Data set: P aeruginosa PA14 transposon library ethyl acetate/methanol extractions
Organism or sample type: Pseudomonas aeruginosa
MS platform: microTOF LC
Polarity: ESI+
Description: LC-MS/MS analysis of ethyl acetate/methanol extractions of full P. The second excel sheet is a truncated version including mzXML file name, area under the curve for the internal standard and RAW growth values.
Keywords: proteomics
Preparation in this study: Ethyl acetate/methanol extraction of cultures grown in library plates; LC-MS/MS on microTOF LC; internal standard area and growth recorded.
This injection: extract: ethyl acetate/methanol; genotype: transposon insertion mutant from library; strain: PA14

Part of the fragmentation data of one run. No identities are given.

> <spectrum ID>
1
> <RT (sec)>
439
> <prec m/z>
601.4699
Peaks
598.386 100, 403.233 57
246.234 47, 531.243 46
173.071 42, 120.055 41
536.397 39, 261.149 37
267.134 37, 599.425 37
260.165 35, 397.163 35
396.186 34, 207.080 32
229.119 32, 299.985 32
342.211 32, 251.149 31
535.408 31, 530.494 30
599.543 28, 411.143 27

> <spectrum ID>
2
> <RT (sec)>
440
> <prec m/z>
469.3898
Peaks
469.384 100, 466.531 21
172.116 16, 116.053 7
467.530 5, 286.026 4
214.257 2, 444.275 2
128.141 2, 242.278 2
266.095 2, 156.140 2
299.344 2, 271.249 1
373.270 1, 180.100 1
150.138 1, 163.154 1
173.130 1, 425.376 1
452.372 1, 270.240 1

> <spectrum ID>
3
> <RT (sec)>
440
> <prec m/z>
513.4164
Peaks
513.411 100, 172.116 27
471.102 13, 510.497 12
496.482 9, 451.383 8
473.310 8, 472.077 7
288.032 7, 144.139 7
147.123 7, 415.794 7
118.052 6, 124.858 6
299.124 6, 311.283 6
130.155 6, 148.099 6
454.381 6, 149.132 5
309.116 5, 510.843 5

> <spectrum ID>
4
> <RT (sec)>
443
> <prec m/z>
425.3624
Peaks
423.324 100, 408.307 11
407.293 8, 391.259 7
156.093 4, 421.233 4
283.139 4, 247.145 4
299.092 3, 124.119 3
297.034 3, 95.089 3
217.190 3, 324.317 3
147.116 3, 409.310 3
260.045 2, 365.237 2
392.258 2

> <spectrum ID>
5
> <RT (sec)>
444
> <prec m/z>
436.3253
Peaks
436.323 100, 380.265 10
420.274 4, 351.220 4
406.274 3, 347.254 3
421.308 3, 381.263 2
352.225 2, 379.232 2
187.149 2, 433.210 2
208.100 2, 326.191 2
407.276 2, 276.053 1
324.237 1, 387.268 1
215.091 1, 417.397 1
245.725 1, 404.284 1

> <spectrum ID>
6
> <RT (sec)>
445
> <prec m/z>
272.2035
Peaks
272.204 100, 270.184 45
184.073 41, 185.082 31
159.068 26, 172.077 19
186.082 18, 160.069 9
241.141 7, 132.083 7
168.077 7, 175.065 6
140.143 6, 147.070 6
130.061 6, 270.311 6
131.066 5, 200.115 4
158.067 4, 162.075 4
198.096 4, 173.097 4

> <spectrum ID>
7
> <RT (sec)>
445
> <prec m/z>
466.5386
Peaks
466.534 100, 278.093 16
214.251 11, 314.084 11
197.070 7, 270.301 6
312.084 6, 463.405 6
463.317 6, 260.159 5
113.106 5, 169.103 5
176.028 5, 299.346 5
313.098 5, 266.119 5
298.356 5, 326.122 5
449.344 5, 427.353 4
281.095 4, 352.093 4

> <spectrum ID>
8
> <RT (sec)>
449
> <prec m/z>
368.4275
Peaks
368.432 100, 284.294 15
264.052 9, 230.126 9
158.156 8, 259.196 8
324.336 8, 135.075 7
215.177 7, 246.187 6
306.237 6, 102.128 6
228.226 5, 354.288 5
366.393 5, 85.100 5
312.267 5, 283.261 5

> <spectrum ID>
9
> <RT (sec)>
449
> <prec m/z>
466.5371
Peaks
466.538 100, 463.331 11
214.253 11, 346.035 9
368.868 8, 87.045 7
427.344 7, 215.261 7
335.177 7, 419.370 7
116.040 6, 276.087 6
283.164 6, 451.350 6
464.386 6, 170.018 6
109.103 5, 298.357 5

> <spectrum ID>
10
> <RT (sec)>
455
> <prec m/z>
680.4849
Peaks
495.270 100, 607.396 95
551.329 90, 439.212 51
496.270 38, 552.334 33
663.460 24, 608.391 20
440.211 17, 664.470 12
383.154 9, 441.200 9
327.080 7, 605.516 7
363.160 6, 553.437 6
609.430 5, 665.474 5
385.140 5, 419.251 5
384.133 3

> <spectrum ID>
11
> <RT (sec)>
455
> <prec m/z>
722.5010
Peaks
685.436 100, 551.328 52
495.270 47, 607.391 34
439.209 26, 496.270 22
663.463 18, 552.338 17
686.447 15, 440.209 11
608.407 10, 664.455 10
383.150 8, 581.280 6
497.275 5, 722.511 4
328.095 4, 409.365 4
147.117 4, 553.325 4
363.172 4, 389.267 3

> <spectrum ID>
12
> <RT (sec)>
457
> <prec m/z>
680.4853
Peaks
495.270 100, 551.327 85
439.203 60, 607.393 57
496.267 34, 383.141 25
663.449 25, 552.333 21
608.396 16, 664.462 16
440.213 15, 553.328 11
609.390 9, 327.079 8
495.691 7, 424.972 7
185.149 6, 678.423 6
246.175 5, 569.338 5
497.275 5, 680.477 5

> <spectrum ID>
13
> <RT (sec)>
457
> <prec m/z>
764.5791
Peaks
102.128 100, 725.382 22
100.089 12, 103.130 10
607.382 10, 328.094 9
347.159 9, 523.181 9
130.156 9, 440.190 8
608.388 7, 762.751 7
607.508 6, 609.410 6
551.308 6, 726.390 4

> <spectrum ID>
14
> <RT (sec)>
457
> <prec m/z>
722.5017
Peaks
685.440 100, 495.268 50
551.333 36, 439.204 27
607.396 23, 496.269 21
663.453 21, 552.342 12
608.399 9, 383.154 8
686.434 8, 440.204 6
649.935 5, 251.047 5
307.127 4, 553.353 4
703.434 4, 670.438 4
588.245 4, 610.402 3
719.506 2

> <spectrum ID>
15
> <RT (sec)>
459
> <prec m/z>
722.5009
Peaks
685.437 100, 551.328 26
495.262 24, 607.384 14
608.396 13, 686.449 12
439.197 9, 496.259 7
663.451 6, 440.211 5
719.527 5, 552.328 5
553.328 5, 221.039 5
174.003 4, 383.153 4
264.214 3, 244.168 3
327.066 3, 497.279 3
579.371 3, 498.260 3

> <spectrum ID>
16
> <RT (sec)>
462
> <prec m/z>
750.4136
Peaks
709.379 100, 710.381 45
88.114 38, 711.372 24
712.390 9, 86.096 9
263.180 8, 653.311 7
419.261 7, 580.263 7
416.772 6, 420.214 6
447.157 6, 661.440 6
152.090 5, 314.204 5
582.316 5, 663.441 5
522.495 4, 579.296 4
581.286 4, 291.143 4

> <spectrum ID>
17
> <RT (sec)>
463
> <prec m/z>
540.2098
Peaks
172.117 100, 116.054 33
540.207 24, 537.396 18
335.104 14, 173.105 9
481.363 9, 538.400 8
174.109 7, 247.106 7
304.152 7, 318.005 7
446.363 7, 123.120 7
267.187 7, 537.629 7
258.179 6, 495.358 6
507.482 6, 122.104 6
260.190 6, 289.200 6

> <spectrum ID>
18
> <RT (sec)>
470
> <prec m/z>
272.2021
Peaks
272.205 100, 159.067 43
185.079 32, 184.076 21
186.086 21, 270.177 17
168.071 11, 183.064 11
198.099 9, 103.049 9
189.076 9, 202.103 7
175.064 7

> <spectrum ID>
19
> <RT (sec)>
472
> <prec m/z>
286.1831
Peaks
286.184 100, 175.061 53
186.056 34, 189.078 16
184.074 15, 176.070 14
187.062 13, 188.067 13
174.044 11, 172.075 11
159.069 9, 284.332 8
196.078 7, 214.092 7
165.107 7, 272.211 7
240.241 6

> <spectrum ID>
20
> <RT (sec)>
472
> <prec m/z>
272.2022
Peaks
272.205 100, 270.188 41
184.077 37, 185.083 23
159.065 23, 175.065 21
172.070 18, 160.019 11
160.039 10, 145.052 9
186.057 7, 185.878 7
131.074 7, 167.079 6
173.089 6

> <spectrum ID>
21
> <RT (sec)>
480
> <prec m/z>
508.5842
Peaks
508.579 100, 284.335 12
298.352 8, 314.182 6
172.123 6, 296.332 5
219.196 5, 505.314 5
270.300 5, 365.299 5
469.384 5, 506.472 4
282.304 4, 371.163 4
283.322 4, 468.376 4
506.577 4, 287.170 4
256.323 4, 283.172 4
185.809 3, 198.091 3

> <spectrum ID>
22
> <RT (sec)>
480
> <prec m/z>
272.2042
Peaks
270.189 100, 185.078 91
184.078 90, 159.066 89
168.077 67, 172.079 59
175.067 46, 173.092 32
158.059 27, 229.207 26
169.087 25, 188.075 23
160.082 20, 199.097 20
187.062 19, 198.111 18
259.152 18, 186.085 17

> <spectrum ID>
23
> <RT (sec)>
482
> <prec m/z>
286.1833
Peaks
286.186 100, 186.055 85
175.067 37, 147.071 18
159.071 15, 188.073 15
184.085 15, 192.056 13
269.088 11, 198.083 11
240.252 10, 161.103 9
174.055 9, 241.171 9
176.062 8, 270.029 8
160.069 8, 242.192 8
284.204 7, 214.084 7

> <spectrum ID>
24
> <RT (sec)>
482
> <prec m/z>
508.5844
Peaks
508.582 100, 256.300 16
469.375 15, 506.325 12
270.312 10, 287.167 9
284.339 7, 303.287 5
506.583 5, 467.317 5
470.385 5, 197.124 4
321.273 4, 112.058 4
255.117 4

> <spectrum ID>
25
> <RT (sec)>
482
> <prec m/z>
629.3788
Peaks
629.380 100, 333.253 12
626.907 10, 170.125 8
447.294 8, 627.370 7
343.146 6, 496.277 6
626.572 6, 627.586 5

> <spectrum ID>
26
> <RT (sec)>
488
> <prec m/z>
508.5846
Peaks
508.578 100, 469.375 16
287.176 11, 270.316 9
505.343 9, 284.336 5
318.011 5, 470.391 5
256.320 5, 288.170 4
467.382 4

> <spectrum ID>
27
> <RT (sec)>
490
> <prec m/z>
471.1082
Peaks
172.115 100, 116.056 20
286.043 13, 469.376 13
468.462 9, 174.108 7
90.055 7, 255.064 6
288.028 6, 288.171 6
128.142 6, 223.206 6
287.171 6, 311.296 6
356.063 6, 269.034 5
204.093 5, 368.351 4
371.354 4

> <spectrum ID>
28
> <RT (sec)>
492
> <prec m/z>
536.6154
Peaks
536.614 100, 298.345 9
284.332 8, 299.351 4
122.097 3, 270.322 2
495.407 2, 307.105 2
353.974 2, 368.132 2
302.099 2, 532.407 2
312.085 2, 363.256 2
534.582 2, 106.074 2
464.028 2, 534.335 2
282.309 1, 502.541 1
364.151 1, 371.159 1

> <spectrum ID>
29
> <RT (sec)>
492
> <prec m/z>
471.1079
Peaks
172.115 100, 116.054 29
287.176 26, 471.104 23
469.390 19, 268.021 14
286.036 12, 438.280 11
467.853 9, 128.150 8
357.147 8, 468.316 8
311.297 8, 183.117 7
288.045 7, 423.410 6
468.454 6, 269.233 6
284.967 6, 173.122 6
263.181 6, 394.350 6

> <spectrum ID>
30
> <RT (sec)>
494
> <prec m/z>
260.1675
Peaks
260.169 100, 175.063 68
146.061 23, 188.076 18
176.070 10, 191.085 8
186.059 8, 258.149 8
119.073 8, 159.071 6
189.073 6, 160.077 6
162.059 6, 174.063 6
147.070 5
